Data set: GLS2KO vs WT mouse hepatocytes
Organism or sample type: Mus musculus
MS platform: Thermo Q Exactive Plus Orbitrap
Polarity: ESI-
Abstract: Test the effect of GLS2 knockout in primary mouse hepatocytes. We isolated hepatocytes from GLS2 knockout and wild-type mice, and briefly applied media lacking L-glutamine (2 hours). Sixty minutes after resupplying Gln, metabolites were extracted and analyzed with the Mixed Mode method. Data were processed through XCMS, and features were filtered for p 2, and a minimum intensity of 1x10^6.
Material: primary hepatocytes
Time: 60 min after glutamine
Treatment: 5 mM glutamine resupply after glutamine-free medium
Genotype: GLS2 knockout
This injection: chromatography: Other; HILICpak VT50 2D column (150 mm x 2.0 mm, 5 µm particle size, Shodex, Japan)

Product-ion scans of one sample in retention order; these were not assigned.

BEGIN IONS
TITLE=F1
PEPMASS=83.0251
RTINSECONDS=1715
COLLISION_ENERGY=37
72.346 5
83.025 100
END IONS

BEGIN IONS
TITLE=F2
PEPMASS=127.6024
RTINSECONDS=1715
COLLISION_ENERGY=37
83.949 90
100.008 93
109.847 100
END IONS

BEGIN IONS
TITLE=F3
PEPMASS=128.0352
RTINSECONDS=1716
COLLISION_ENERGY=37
68.687 10
72.321 15
73.765 8
109.181 7
128.035 100
END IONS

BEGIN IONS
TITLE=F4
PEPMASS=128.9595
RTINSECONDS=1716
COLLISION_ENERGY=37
55.901 61
60.055 61
64.954 74
65.938 65
70.905 57
72.923 75
79.074 65
80.925 71
87.966 100
91.116 59
93.022 61
98.006 67
105.952 57
125.059 61
END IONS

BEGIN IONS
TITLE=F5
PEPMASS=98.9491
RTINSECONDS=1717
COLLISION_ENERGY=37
82.954 5
98.949 100
END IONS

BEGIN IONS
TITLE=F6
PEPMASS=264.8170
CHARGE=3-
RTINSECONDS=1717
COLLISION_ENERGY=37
53.413 8
60.724 7
61.787 8
87.964 8
98.949 100
114.826 7
126.905 72
176.889 8
205.471 8
221.005 9
542.328 8
774.990 9
END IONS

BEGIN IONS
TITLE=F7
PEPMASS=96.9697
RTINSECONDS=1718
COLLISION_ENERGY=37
53.947 5
78.959 100
96.970 6
END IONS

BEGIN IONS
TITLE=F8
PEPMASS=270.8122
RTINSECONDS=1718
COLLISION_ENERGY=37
61.582 2
66.733 2
74.604 2
74.609 2
101.495 2
112.399 2
118.645 2
126.905 100
154.720 2
194.104 2
202.470 2
270.813 3
END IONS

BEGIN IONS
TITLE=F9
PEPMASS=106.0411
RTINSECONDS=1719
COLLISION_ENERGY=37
52.750 5
54.362 5
54.730 6
61.915 5
65.014 9
72.452 6
72.455 8
75.860 5
76.667 5
83.620 4
85.592 5
102.674 5
106.041 100
END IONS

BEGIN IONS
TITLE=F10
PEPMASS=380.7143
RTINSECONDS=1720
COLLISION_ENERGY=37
126.905 100
380.715 13
END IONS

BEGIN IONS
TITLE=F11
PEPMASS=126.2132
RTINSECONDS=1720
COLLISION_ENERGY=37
72.739 36
105.824 32
115.395 25
115.995 28
126.212 100
END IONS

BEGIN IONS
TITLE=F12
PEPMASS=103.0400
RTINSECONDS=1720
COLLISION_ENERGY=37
55.150 5
59.014 100
72.575 8
72.579 7
80.278 5
92.532 5
103.040 22
END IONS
